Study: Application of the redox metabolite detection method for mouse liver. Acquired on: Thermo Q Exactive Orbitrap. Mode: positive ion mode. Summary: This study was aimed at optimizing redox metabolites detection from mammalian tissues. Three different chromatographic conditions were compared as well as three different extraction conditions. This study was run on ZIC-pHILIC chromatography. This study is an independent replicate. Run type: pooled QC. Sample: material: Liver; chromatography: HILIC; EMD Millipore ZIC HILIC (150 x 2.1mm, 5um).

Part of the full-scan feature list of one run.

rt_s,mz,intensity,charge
4,74.096,1.1e7,-
7,74.096,1.1e7,-
12,74.096,8.8e6,-
37,128.954,4.4e5,-
105,904.589,1.6e6,1
105,627.534,1.5e6,1
105,836.542,1.3e6,1
105,812.543,1.1e6,1
105,385.273,9.0e5,1
105,808.513,6.5e5,1
105,887.563,6.0e5,1
105,339.289,5.7e5,1
105,577.518,5.7e5,1
105,876.558,5.3e5,1
105,884.542,4.9e5,1
105,838.555,4.8e5,1
105,575.503,3.7e5,1
105,337.273,3.6e5,1
105,784.511,3.4e5,1
105,902.573,3.4e5,-
105,625.518,2.9e5,-
107,86.950,5.9e5,-
107,599.503,5.0e5,1
107,610.539,4.4e5,1
107,531.407,4.2e5,1
107,658.540,4.2e5,1
107,634.540,3.2e5,1
107,885.365,2.6e5,-
107,810.524,2.4e5,1
108,536.165,5.9e5,1
108,762.506,4.4e5,-
108,763.508,4.0e5,-
108,902.393,3.9e5,1
108,636.555,3.0e5,1
109,832.584,8.3e6,1
109,764.521,5.4e6,1
109,84.283,3.2e6,-
109,830.568,2.9e6,1
109,89.617,2.6e6,-
109,740.522,2.3e6,1
109,766.535,2.1e6,1
109,768.553,1.9e6,1
109,86.950,1.9e6,-
109,84.395,1.4e6,-
109,790.536,1.4e6,1
109,89.728,1.1e6,-
109,792.551,9.7e5,1
109,87.062,9.3e5,-
109,84.395,8.8e5,-
109,754.537,8.0e5,1
109,716.521,7.0e5,1
109,854.567,6.9e5,1
109,738.506,6.7e5,1
109,820.584,5.7e5,1
109,87.063,5.7e5,-
109,828.551,5.4e5,1
109,794.566,5.1e5,1
109,610.183,4.0e5,1
109,84.507,3.6e5,-
109,87.398,3.6e5,-
109,87.174,3.4e5,-
109,90.065,3.4e5,-
109,84.059,3.0e5,-
109,89.840,2.9e5,-
109,86.726,2.7e5,-
109,84.619,2.7e5,-
109,87.173,2.6e5,-
109,92.507,2.5e5,-
109,818.567,2.5e5,1
111,758.568,9.4e7,1
111,806.568,6.8e7,1
111,782.568,6.0e7,1
111,784.582,2.4e7,1
111,786.599,1.7e7,1
111,810.599,1.3e7,1
111,756.552,1.0e7,1
111,780.552,8.9e6,1
111,834.599,7.8e6,1
111,732.553,5.5e6,1
111,804.552,3.8e6,1
111,89.618,3.0e6,-
111,89.616,1.2e6,-
111,184.073,8.8e5,-
111,789.615,8.5e5,-
111,772.583,8.4e5,1
111,744.553,8.1e5,1
111,778.536,6.3e5,-
111,796.583,6.1e5,1
111,794.604,3.7e5,1
111,92.509,3.1e5,-
111,768.588,3.0e5,1
111,89.953,2.8e5,-
111,747.573,2.5e5,1
111,714.505,2.4e5,-
111,371.101,2.3e5,-
112,86.951,2.7e6,-
112,84.396,2.0e6,-
112,89.730,1.4e6,-
112,84.509,1.1e6,-
112,87.175,8.0e5,-
112,86.950,7.9e5,-
112,87.399,6.5e5,-
112,89.842,5.0e5,-
112,90.066,4.7e5,-
112,84.061,4.4e5,-
112,87.287,3.6e5,-
112,86.728,3.3e5,-
112,87.511,2.9e5,-
112,92.733,2.8e5,-
112,125.000,2.4e5,-
112,90.178,2.3e5,-
114,84.285,4.4e6,-
114,376.259,1.3e6,1
114,730.537,1.3e6,1
114,84.620,5.3e5,-
114,758.510,2.8e5,-
115,762.590,3.4e6,1
115,779.540,3.5e5,-
115,774.597,2.4e5,1
115,706.537,2.3e5,-
117,393.285,4.0e6,1
117,788.609,2.4e6,-
117,421.317,5.2e5,1
117,449.348,4.6e5,1
117,304.175,4.0e5,-
118,734.568,2.3e6,1
118,84.509,8.6e5,-
118,746.568,6.8e5,-
118,583.323,3.5e5,1
118,339.252,2.4e5,-
120,703.574,2.1e6,1
120,144.982,1.6e6,-
120,361.273,3.6e5,1
120,621.303,3.5e5,1
120,237.196,3.4e5,-
120,601.334,2.6e5,1
121,568.339,2.5e6,1
121,454.389,6.6e5,1
121,526.293,6.3e5,1
121,550.387,2.9e5,-
121,269.226,2.7e5,-
121,746.605,2.3e5,-
123,502.293,6.7e5,1
123,428.373,6.2e5,-
124,74.096,1.1e6,-
124,125.015,1.1e6,-
124,546.355,1.0e6,1
124,552.403,3.9e5,1
124,538.387,2.4e5,-
126,524.371,2.0e7,1
126,520.340,9.9e6,1
126,522.355,8.2e6,1
126,544.340,3.6e6,1
126,482.324,1.4e6,1
126,480.308,1.2e6,1
126,426.357,1.2e6,1
126,400.342,7.9e5,1
126,510.355,7.6e5,1
126,228.196,5.2e5,-
126,464.282,3.6e5,-
126,500.304,3.6e5,-
126,478.292,3.1e5,-
126,570.354,2.8e5,-
126,517.331,2.4e5,-
126,790.619,2.4e5,-
126,482.293,2.3e5,-
127,496.339,5.4e7,1
127,454.292,2.3e6,1
127,494.324,1.2e6,1
127,518.321,8.5e5,-
127,813.682,3.5e5,-
127,113.060,3.2e5,-
127,613.350,2.7e5,-
127,424.342,2.5e5,-
127,785.649,2.5e5,-
129,252.078,5.2e5,-
129,115.054,4.8e5,-
129,237.999,4.2e5,-
129,542.323,3.0e5,-
129,236.084,2.8e5,-
130,414.131,9.9e5,-
130,240.083,5.0e5,-
130,416.128,3.4e5,-
130,398.326,2.6e5,-
132,238.099,3.7e8,1
132,220.088,1.6e6,1
132,239.097,1.3e6,-
132,241.094,4.5e5,-
132,152.026,3.2e5,-
132,519.326,2.5e5,-
132,100.112,2.4e5,-
133,235.090,1.2e6,1
133,531.309,5.8e5,-
133,226.180,3.3e5,-
133,191.043,2.6e5,-
133,514.283,2.3e5,-
135,115.054,4.3e5,-
135,244.190,3.0e5,-
135,165.010,2.9e5,-
135,165.047,2.5e5,-
136,179.062,5.5e6,1
136,533.325,1.9e6,1
136,144.982,1.4e6,-
136,74.096,1.1e6,-
136,166.042,5.3e5,-
136,238.004,3.1e5,-
136,128.062,2.4e5,-
136,353.120,2.4e5,-
138,224.083,1.4e8,1
138,207.057,2.2e7,1
138,125.015,1.1e7,1
138,400.115,2.3e6,1
138,222.068,1.5e6,1
138,255.097,9.2e5,-
138,206.073,6.7e5,-
138,480.278,5.8e5,-
138,516.299,5.6e5,1
138,163.031,5.1e5,-
138,189.046,5.0e5,-
138,225.081,4.2e5,-
138,498.288,3.4e5,-
138,343.295,3.2e5,-
138,151.031,3.1e5,-
139,300.289,4.1e5,-
141,223.052,9.3e5,-
141,225.049,2.8e5,-
142,256.091,2.0e6,1
142,135.102,1.8e6,1
142,253.100,9.7e5,-
142,84.509,3.7e5,-
142,344.228,2.3e5,-
144,254.094,6.3e6,-
144,251.085,3.7e5,-
144,218.066,3.7e5,-
144,251.094,3.6e5,-
144,188.074,2.6e5,-
145,181.079,2.3e5,-
145,300.201,2.3e5,-
147,416.110,3.9e6,1
147,430.126,1.2e6,1
147,239.148,6.8e5,-
147,235.099,6.1e5,1
147,192.160,5.6e5,-
147,619.163,4.2e5,1
147,314.232,3.5e5,-
147,231.170,3.3e5,-
147,239.066,2.8e5,-
147,839.260,2.4e5,-
147,238.083,2.4e5,-
147,438.092,2.3e5,-
148,288.217,7.6e5,-
148,414.131,5.9e5,1
151,74.096,1.1e6,-
153,240.078,1.6e7,1
153,209.073,4.8e5,1
153,205.041,3.3e5,-
153,226.099,3.2e5,-
153,177.047,3.0e5,-
154,237.105,2.1e6,-
154,144.982,1.6e6,-
154,195.123,1.4e6,1
154,195.057,5.4e5,1
156,221.111,5.9e7,1
156,114.091,1.3e6,-
156,222.109,4.3e5,-
157,252.078,3.5e5,-
159,242.094,3.3e5,1
160,221.102,4.1e5,-
163,181.026,4.6e5,-
166,240.060,4.3e5,1
168,74.096,1.0e6,-
169,238.063,1.3e6,-
172,130.159,1.1e6,-
174,260.185,2.2e6,1
174,151.097,1.9e6,1
174,170.045,5.0e5,1
174,168.123,4.4e5,-
174,432.123,3.2e5,-
174,188.055,3.0e5,-
175,400.115,1.1e6,1
183,114.091,1.0e6,-
183,430.126,9.3e5,1
183,316.211,2.5e5,-
184,144.982,1.8e6,1
187,155.082,3.5e5,-
189,123.018,3.3e5,-
190,123.050,8.4e5,-
192,417.114,3.4e5,-
193,123.055,1.7e8,1
193,124.059,1.2e7,1
195,114.091,1.3e6,-
195,130.159,1.1e6,-
195,148.043,6.5e5,-
195,154.050,3.2e5,-
195,79.042,2.3e5,-
196,416.110,1.8e6,-
196,153.066,1.8e6,1
196,144.982,1.4e6,-
196,418.107,5.8e5,1
196,438.092,4.1e5,1
196,304.300,2.7e5,-
198,246.170,1.8e6,1
201,192.087,4.3e5,-
202,250.093,1.3e7,1
202,136.062,4.5e5,-
208,474.009,3.3e5,1
210,445.978,6.1e6,1
210,466.907,5.0e5,1
210,121.040,2.7e5,-
211,450.933,2.0e6,1
211,846.905,2.7e5,1
211,139.050,2.5e5,-
211,836.914,2.3e5,1
213,188.067,4.1e5,-
216,231.072,5.6e5,1
216,156.040,2.3e5,-
221,418.961,6.2e6,1
221,185.092,3.1e6,1
221,413.137,3.7e5,1
226,377.145,3.1e5,1
227,113.071,3.0e5,-
232,232.154,1.2e7,1
233,414.006,2.0e7,1
235,809.977,6.2e5,1
235,150.112,3.6e5,-
242,172.097,4.4e5,1
245,190.107,2.7e5,1
246,814.933,2.1e6,1
246,434.935,6.2e5,-
248,276.180,3.6e5,1
248,189.123,2.7e5,1
249,268.104,9.4e6,1
249,172.115,3.0e5,-
251,217.118,3.3e5,1
251,251.077,3.0e5,1
252,180.087,5.4e5,1
252,836.915,3.5e5,1
252,347.102,2.7e5,1
252,137.046,2.4e5,-
255,171.113,3.7e5,-
260,220.118,2.8e6,1
266,311.164,3.7e5,-
267,271.092,4.7e5,1
267,440.943,2.6e5,-
270,136.062,2.0e6,1
272,166.086,1.1e6,-
278,239.139,4.3e5,1
287,218.139,6.5e6,1
287,114.066,1.2e6,1
287,141.066,1.0e6,-
287,416.110,6.8e5,1
293,166.086,1.7e7,1
293,120.081,1.0e7,1
293,413.138,7.4e5,1
293,129.105,6.0e5,-
294,176.113,1.4e6,-
297,158.118,5.7e6,1
297,413.124,2.6e5,-
305,276.180,7.8e5,1
305,427.074,5.9e5,1
305,254.125,2.6e5,-
309,130.159,1.0e6,-
314,137.046,1.8e7,1
314,148.060,7.5e5,1
314,182.104,2.9e5,-
314,138.043,2.6e5,-
315,74.096,1.1e6,-
317,159.028,2.1e6,1
324,130.159,1.0e6,-
326,132.102,4.8e6,-
332,262.165,5.9e5,1
335,144.102,1.0e7,1
336,132.102,7.7e6,1
336,86.096,2.2e6,1
336,130.159,9.6e5,-
336,139.119,4.6e5,-
345,130.159,1.1e6,1
345,138.049,7.2e5,-
348,204.131,2.4e5,1
350,198.087,3.6e6,1
350,241.079,3.6e5,-
350,362.217,2.9e5,-
350,432.087,2.8e5,1
351,162.076,1.4e6,1
351,219.097,1.0e6,1
351,410.105,6.0e5,1
351,145.050,2.3e5,-
354,204.123,7.7e7,1
354,332.096,3.1e5,1
356,137.046,2.7e7,1
356,269.088,6.6e6,1
356,138.043,4.0e5,-
356,313.052,3.0e5,-
356,85.028,3.0e5,-
356,314.146,2.8e5,-
357,291.070,8.7e6,1
357,307.044,1.6e6,1
357,559.151,1.4e6,1
357,118.082,1.0e6,1
357,141.066,4.9e5,-
